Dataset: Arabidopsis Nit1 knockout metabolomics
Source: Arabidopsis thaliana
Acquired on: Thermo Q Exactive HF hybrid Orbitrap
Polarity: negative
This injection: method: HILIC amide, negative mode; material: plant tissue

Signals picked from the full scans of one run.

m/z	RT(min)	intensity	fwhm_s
173.081	4.28	3.7e5	6
154.998	4.28	2.7e5	3
179.056	4.28	2.6e5	4
228.051	4.28	2.5e5	5
353.109	4.28	2.4e5	8
220.018	4.29	1.3e6	9
172.969	4.29	7.9e5	5
816.504	4.29	5.1e5	6
317.882	4.29	3.6e5	3
191.014	4.29	2.4e5	3
231.810	4.30	4.0e5	4
226.983	4.30	2.7e5	4
296.687	4.31	1.7e6	3
222.765	4.31	1.4e6	6
67.736	4.31	1.1e6	5
68.236	4.31	1.0e6	5
405.782	4.31	9.8e5	3
250.739	4.31	8.8e5	4
815.501	4.31	8.2e5	4
272.927	4.31	7.1e5	4
252.737	4.31	6.2e5	4
292.691	4.31	6.1e5	3
272.930	4.31	5.6e5	4
68.237	4.31	5.6e5	5
441.758	4.31	5.5e5	3
252.936	4.31	5.4e5	4
298.684	4.31	5.4e5	3
206.789	4.31	5.2e5	7
143.034	4.31	5.1e5	5
254.934	4.31	4.2e5	6
233.808	4.31	4.1e5	5
407.779	4.31	4.0e5	3
483.710	4.31	3.9e5	2
397.809	4.31	3.3e5	5
395.811	4.31	3.2e5	2
208.786	4.31	3.0e5	3
361.832	4.31	3.0e5	4
366.967	4.31	2.6e5	2
489.704	4.31	2.5e5	2
335.062	4.31	2.4e5	3
294.689	4.32	1.7e6	3
290.955	4.32	1.2e6	5
485.708	4.32	9.5e5	3
135.044	4.32	8.8e5	6
487.706	4.32	8.2e5	3
272.962	4.32	6.3e5	5
67.737	4.32	5.6e5	5
273.027	4.32	5.1e5	6
403.784	4.32	4.2e5	2
226.761	4.32	3.2e5	3
443.756	4.32	2.9e5	2
368.965	4.32	2.5e5	4
275.760	4.32	2.4e5	2
359.835	4.32	2.4e5	3
180.841	4.32	2.4e5	3
281.944	4.32	2.2e5	3
439.761	4.32	2.2e5	3
220.767	4.32	5.4e5	6
248.741	4.32	4.1e5	3
331.655	4.32	3.6e5	2
277.758	4.32	3.4e5	3
375.605	4.33	1.7e6	3
373.607	4.33	1.3e6	3
288.957	4.33	1.2e6	6
224.763	4.33	1.0e6	6
377.603	4.33	1.0e6	3
379.601	4.33	2.6e5	3
329.658	4.33	2.0e5	2
91.002	4.34	1.8e6	2
387.130	4.34	4.5e5	5
285.708	4.34	2.6e5	3
163.024	4.37	4.8e5	13
119.049	4.37	3.3e5	5
299.114	4.37	2.5e5	5
399.057	4.37	3.3e5	4
173.052	4.37	2.7e5	3
71.013	4.38	3.3e6	4
345.119	4.38	1.2e6	5
78.918	4.39	1.3e6	3
133.050	4.39	6.5e5	7
180.812	4.39	3.7e5	5
173.000	4.39	3.0e5	6
295.103	4.39	2.7e5	4
89.023	4.40	1.1e6	2
210.983	4.40	4.1e5	7
227.009	4.40	2.7e5	8
259.119	4.40	2.3e5	4
134.046	4.40	9.3e5	2
85.028	4.41	2.9e6	4
100.932	4.41	9.7e5	6
149.045	4.41	2.4e5	9
100.003	4.42	1.7e6	12
133.050	4.42	6.5e5	9
128.958	4.42	3.0e5	13
132.867	4.43	1.1e6	4
72.992	4.43	1.1e6	3
61.985	4.43	2.0e5	8
195.050	4.43	2.0e5	8
117.018	4.45	1.7e6	6
91.002	4.46	1.9e6	8
134.046	4.46	1.3e6	5
72.992	4.47	1.0e6	3
87.007	4.47	7.8e5	1
521.203	4.47	6.5e5	5
101.023	4.48	8.3e5	6
195.810	4.48	5.6e5	6
351.862	4.48	3.7e5	10
199.805	4.48	3.6e5	6
272.026	4.48	3.3e5	19
567.209	4.48	2.1e5	4
317.882	4.48	2.0e5	8
142.050	4.49	7.3e5	5
195.033	4.49	3.1e5	17
160.061	4.49	8.4e5	4
147.065	4.50	1.4e6	11
87.008	4.50	7.9e5	4
315.885	4.50	3.5e5	6
98.024	4.50	2.0e5	5
71.013	4.51	1.8e6	7
162.838	4.51	9.9e5	16
197.807	4.51	8.6e5	6
353.859	4.51	3.8e5	9
164.835	4.51	3.0e5	14
85.028	4.52	1.7e6	5
89.023	4.52	6.9e5	4
117.018	4.54	1.1e6	5
212.075	4.55	3.4e6	100
91.002	4.56	2.1e6	6
132.867	4.58	1.5e6	3
187.860	4.58	1.1e6	15
134.864	4.58	1.0e6	19
160.841	4.58	9.4e5	16
146.965	4.58	9.0e5	11
311.135	4.58	7.5e5	6
87.007	4.58	6.8e5	6
323.099	4.58	6.2e5	4
162.939	4.58	5.8e5	9
133.050	4.58	5.7e5	6
220.061	4.58	4.1e5	8
119.946	4.58	2.7e5	5
581.188	4.58	2.0e5	5
190.928	4.59	4.8e5	16
146.938	4.59	4.5e5	18
211.028	4.59	3.3e5	3
263.016	4.59	2.1e5	16
214.880	4.59	6.9e5	13
216.877	4.59	2.1e5	12
128.958	4.60	3.2e5	5
241.899	4.60	2.1e5	11
177.040	4.60	2.0e5	6
167.055	4.61	9.1e5	4
132.867	4.61	8.8e5	3
322.094	4.61	3.9e5	6
85.028	4.62	1.8e6	3
239.077	4.62	5.3e5	4
83.013	4.63	1.8e6	2
101.023	4.63	1.3e6	5
117.018	4.65	1.1e6	11
320.063	4.65	2.7e5	4
340.924	4.65	2.3e5	5
154.998	4.65	2.2e5	8
87.007	4.65	1.6e6	9
124.987	4.65	1.5e6	4
100.003	4.65	1.3e6	21
63.503	4.65	7.9e5	12
127.003	4.65	7.1e5	2
182.969	4.65	6.2e5	7
136.862	4.65	4.3e5	18
256.971	4.65	3.7e5	2
290.945	4.65	3.2e5	3
185.008	4.65	3.0e5	2
303.036	4.65	2.8e5	2
165.040	4.65	2.7e5	2
96.992	4.65	2.6e5	5
263.056	4.65	2.3e5	2
101.023	4.66	2.2e6	4
115.003	4.66	1.5e6	7
275.041	4.66	9.9e5	4
391.033	4.66	9.8e5	4
400.945	4.66	9.3e5	4
86.756	4.66	6.3e5	4
88.987	4.66	4.9e5	7
385.151	4.66	4.2e5	3
68.997	4.66	3.1e5	7
86.758	4.66	3.0e5	4
60.992	4.66	2.9e5	4
447.959	4.66	2.4e5	4
229.057	4.66	2.2e5	7
91.259	4.66	2.2e5	4
147.029	4.67	2.4e6	6
73.028	4.67	1.2e6	6
287.005	4.67	1.1e6	4
322.078	4.67	7.7e5	6
174.016	4.67	4.7e5	4
166.995	4.67	4.4e5	5
240.997	4.67	3.7e5	6
130.997	4.67	3.5e5	3
67.018	4.67	3.3e5	7
170.993	4.67	2.9e5	4
255.013	4.67	2.9e5	4
